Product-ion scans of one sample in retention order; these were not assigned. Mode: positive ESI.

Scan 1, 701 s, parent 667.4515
[157.1264:170]|[175.1335:196]|[313.1989:208]|[380.2487:168]|[389.2535:222]|[409.2720:300]|[409.7673:176]|[423.2658:151]|[438.2884:326]|[447.2912:229]|[467.3157:170]|[467.8092:158]|[496.3216:140]|[505.3358:254]|[563.3776:190]|[621.4205:224]|[651.4256:207]|[667.4515:10000]

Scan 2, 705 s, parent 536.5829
[203.0521:402]|[282.2780:391]|[282.3088:332]|[284.2963:535]|[286.3136:309]|[536.5792:10000]

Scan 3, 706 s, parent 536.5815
[270.3199:544]|[282.2844:1010]|[282.3148:761]|[284.2898:715]|[520.5818:508]|[534.6063:508]|[536.5823:10000]

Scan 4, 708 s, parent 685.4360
[496.2706:51]|[685.4367:10000]

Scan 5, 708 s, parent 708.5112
[439.2074:914]|[495.2669:5098]|[496.2713:1553]|[497.2736:403]|[551.3310:7876]|[552.3317:2930]|[553.3380:587]|[607.3914:10000]|[608.3956:3240]|[609.3973:765]|[663.4541:7920]|[664.4578:3276]|[665.4594:905]

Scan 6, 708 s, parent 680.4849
[439.2051:1342]|[495.2652:6177]|[496.2717:2778]|[551.3289:9775]|[552.3326:3130]|[553.3306:1036]|[607.3918:10000]|[608.3961:4688]|[609.4058:997]|[663.4549:6924]|[664.4601:3333]|[665.4661:639]|[677.4543:482]

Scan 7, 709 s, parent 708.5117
[439.1996:1288]|[440.2078:561]|[495.2644:7686]|[496.2707:2910]|[551.3290:10000]|[552.3328:3831]|[553.3409:653]|[607.3937:9512]|[608.3958:3904]|[609.3948:1009]|[663.4535:6885]|[664.4587:4546]|[665.4616:947]

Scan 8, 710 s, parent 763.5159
[101.0509:584]|[101.0716:10000]

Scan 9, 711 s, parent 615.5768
[615.4653:243]|[615.5791:10000]

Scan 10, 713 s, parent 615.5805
[615.5802:10000]

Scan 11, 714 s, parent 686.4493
[365.2223:389]|[394.2404:304]|[417.2447:417]|[438.2898:270]|[447.2846:219]|[452.2919:460]|[452.7864:273]|[496.8321:236]|[510.3155:321]|[533.3289:369]|[591.3672:275]|[649.4120:278]|[670.7856:304]|[671.1138:332]|[671.4560:326]|[679.4616:273]|[686.4485:10000]

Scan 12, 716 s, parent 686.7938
[115.0741:335]|[215.1421:206]|[380.2474:265]|[380.7543:199]|[394.2425:202]|[438.7927:206]|[452.2843:250]|[452.7860:265]|[475.2845:219]|[496.3340:234]|[505.3370:239]|[525.3481:267]|[621.4260:291]|[670.7778:269]|[671.4545:210]|[679.4572:276]|[683.4343:280]|[686.7963:10000]

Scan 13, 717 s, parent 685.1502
[394.2434:6913]|[417.2379:6246]|[429.2815:5518]|[438.2914:6973]|[447.2901:7821]|[467.3129:9943]|[476.2948:5699]|[505.3364:6789]|[510.3267:5639]|[533.3376:7700]|[559.5169:5880]|[563.3790:10000]|[568.8714:5578]|[621.4130:6125]|[670.7726:6913]|[671.1171:7275]|[679.4553:7275]|[683.4231:7214]

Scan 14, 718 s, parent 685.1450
[108.0851:5291]|[186.1264:4534]|[371.2411:4001]|[380.2393:5291]|[380.7508:4579]|[389.2549:4268]|[409.7694:4534]|[447.2982:5646]|[467.3138:4754]|[496.3258:8221]|[505.3351:4579]|[525.3469:5692]|[525.8545:5023]|[559.5157:4534]|[563.3748:6046]|[671.1228:8135]|[679.4645:8490]|[683.4314:10000]

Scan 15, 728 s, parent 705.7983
[394.2437:439]|[423.2629:434]|[452.7943:376]|[481.3072:532]|[533.3326:522]|[539.3561:429]|[568.3755:400]|[649.4119:532]|[663.4582:424]|[690.1194:556]|[690.4656:737]|[705.7981:10000]

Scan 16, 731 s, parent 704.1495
[380.2487:4504]|[423.2628:6484]|[452.7888:7432]|[533.3265:3513]|[539.3510:3875]|[607.3942:4639]|[690.1260:10000]

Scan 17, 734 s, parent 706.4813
[417.2449:287]|[438.3023:298]|[447.3703:287]|[495.2649:379]|[510.3272:283]|[663.4621:302]|[690.1230:375]|[690.4777:615]|[703.5980:511]|[704.5954:283]|[706.4814:10000]

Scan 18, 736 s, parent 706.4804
[186.1251:296]|[409.2713:531]|[438.2863:410]|[447.2963:323]|[467.8127:269]|[554.8734:336]|[564.3727:296]|[607.3938:320]|[703.6039:535]|[706.4813:10000]

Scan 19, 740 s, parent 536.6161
[282.2873:984]|[282.3162:860]|[284.2924:620]|[533.5524:751]|[534.5547:802]|[534.6075:591]|[536.6147:10000]

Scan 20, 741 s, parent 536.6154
[282.2789:1622]|[282.3152:958]|[533.5426:858]|[534.5621:605]|[534.6063:1024]|[536.6133:10000]

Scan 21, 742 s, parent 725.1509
[394.2431:970]|[481.3029:554]|[510.3331:613]|[591.3695:554]|[649.4095:583]|[685.4317:2319]|[686.4335:1065]|[706.1419:1014]|[706.4787:1356]|[709.4695:620]|[721.4860:1116]|[723.4847:576]|[725.1461:10000]

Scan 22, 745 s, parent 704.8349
[117.0919:9272]|[467.3072:10000]|[496.3260:7637]|[621.4108:8818]|[679.4702:8271]

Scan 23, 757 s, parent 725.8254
[380.2468:649]|[505.3345:607]|[685.4382:1925]|[686.4362:1384]|[725.8291:10000]

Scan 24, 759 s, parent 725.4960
[409.2700:598]|[525.3385:613]|[685.4407:2267]|[686.4451:885]|[725.4933:10000]

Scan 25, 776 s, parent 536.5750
[254.2889:2135]|[256.2654:9556]|[282.2820:3020]|[282.3098:3436]|[284.2952:10000]|[285.3010:2395]|[534.5685:2500]

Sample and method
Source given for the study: food metagenome
MS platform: maXis
Preparation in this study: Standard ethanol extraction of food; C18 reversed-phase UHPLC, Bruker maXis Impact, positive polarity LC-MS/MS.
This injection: material: food; method: C18 RP-UHPLC, positive polarity, maXis Impact; extract: ethanol; food item: Wheat bread
Dataset: GFOP - Food - Plate9 complex
